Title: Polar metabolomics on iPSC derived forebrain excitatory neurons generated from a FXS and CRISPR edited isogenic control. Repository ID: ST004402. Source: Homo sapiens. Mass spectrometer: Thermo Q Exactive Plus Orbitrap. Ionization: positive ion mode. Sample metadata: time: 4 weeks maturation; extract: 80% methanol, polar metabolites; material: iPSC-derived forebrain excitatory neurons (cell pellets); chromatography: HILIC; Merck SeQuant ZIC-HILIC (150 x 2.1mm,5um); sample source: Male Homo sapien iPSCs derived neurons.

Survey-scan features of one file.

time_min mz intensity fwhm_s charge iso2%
5.11 192.102 1.2e5 33 - -
5.11 204.066 9.9e4 29 - -
5.11 123.067 8.4e4 100 - -
5.11 164.070 7.5e4 30 - -
5.11 189.113 6.7e4 19 - -
5.11 196.133 6.3e4 22 - -
5.11 205.108 5.9e4 28 - -
5.11 130.098 5.5e4 26 - -
5.11 242.284 5.3e4 12 - -
5.11 185.128 5.2e4 29 - -
5.11 96.056 4.8e4 26 - -
5.11 187.098 4.7e4 25 - -
5.11 225.123 4.7e4 17 - -
5.11 187.144 4.3e4 22 - -
5.11 171.076 4.2e4 17 - -
5.14 236.073 2.2e5 35 - -
5.14 216.066 1.7e5 27 - -
5.14 166.053 7.4e4 19 - -
5.14 144.993 5.6e4 13 - -
5.14 105.074 5.4e4 32 - -
5.14 192.088 4.0e4 23 - -
5.16 139.098 2.1e5 19 - -
5.16 253.121 1.1e5 13 - -
5.16 191.093 6.1e4 28 - -
5.16 157.170 4.5e4 23 - -
5.16 215.076 4.3e4 7 - -
5.16 147.080 4.0e4 19 - -
5.16 196.108 3.6e4 12 - -
5.19 330.059 3.7e5 19 1 -
5.19 149.082 1.9e5 35 - -
5.19 118.082 1.1e5 13 - -
5.19 178.086 9.9e4 30 - -
5.19 99.075 5.5e4 28 - -
5.19 169.986 4.8e4 17 - -
5.19 234.149 3.7e4 14 - -
5.21 250.043 1.2e5 13 - -
5.21 139.988 9.1e4 29 - -
5.23 159.028 3.1e5 17 - -
5.23 183.088 4.6e4 20 - -
5.26 156.991 1.6e5 33 - -
5.26 212.128 6.9e4 22 - -
5.26 184.108 5.0e4 26 - -
5.26 228.196 4.8e4 19 - -
5.26 222.149 4.2e4 17 - -
5.28 118.091 1.1e5 26 - -
5.28 405.199 1.1e5 26 - -
5.28 158.986 6.1e4 28 - -
5.28 393.297 5.4e4 20 - -
5.28 113.082 5.3e4 30 - -
5.28 184.133 3.9e4 12 - -
5.28 111.044 3.5e4 12 - -
5.31 112.051 1.7e5 29 - -
5.31 212.033 8.1e4 10 - -
5.31 147.055 5.5e4 22 - -
5.31 177.077 5.5e4 19 - -
5.33 164.067 1.2e5 78 - -
5.33 171.092 9.5e4 16 - -
5.33 215.081 8.6e4 13 - -
5.33 153.066 7.1e4 30 - -
5.33 115.095 5.4e4 16 - -
5.33 153.113 4.7e4 13 - -
5.33 112.040 4.4e4 20 - -
5.33 134.081 3.9e4 19 - -
5.33 142.061 3.6e4 16 - -
5.36 262.165 1.0e5 16 - -
5.36 156.138 3.9e4 14 - -
5.36 194.129 3.8e4 12 - -
5.38 217.154 5.1e4 9 - -
5.38 124.039 3.1e4 17 - -
5.40 120.102 4.5e5 16 - -
5.40 97.992 1.3e5 42 - -
5.40 176.066 1.1e5 12 - -
5.40 228.097 1.1e5 16 - -
5.40 132.096 8.0e4 9 - -
5.40 181.108 7.3e4 26 - -
5.40 167.118 5.9e4 28 - -
5.40 334.222 5.6e4 12 - -
5.40 172.112 5.6e4 23 - -
5.40 167.082 4.8e4 6 - -
5.40 175.108 3.7e4 12 - -
5.43 100.112 4.3e5 60 - -
5.43 107.967 1.7e5 10 - -
5.43 186.124 1.2e5 29 - -
5.43 174.076 9.6e4 17 - -
5.43 319.054 9.5e4 13 - -
5.43 89.108 9.3e4 52 - -
5.43 185.071 8.3e4 16 - -
5.43 134.106 6.5e4 9 - -
5.43 213.066 6.5e4 13 - -
5.43 125.038 5.7e4 29 - -
5.43 404.032 5.7e4 6 - -
5.43 151.061 3.9e4 13 - -
5.43 144.113 3.6e4 13 - -
5.45 132.097 1.2e5 9 - -
5.45 130.050 6.6e4 20 - -
5.45 514.312 5.0e4 6 - -
5.48 240.142 8.2e4 26 - -
5.48 137.059 6.5e4 25 - -
5.48 184.181 5.8e4 20 - -
5.48 109.101 5.7e4 19 - -
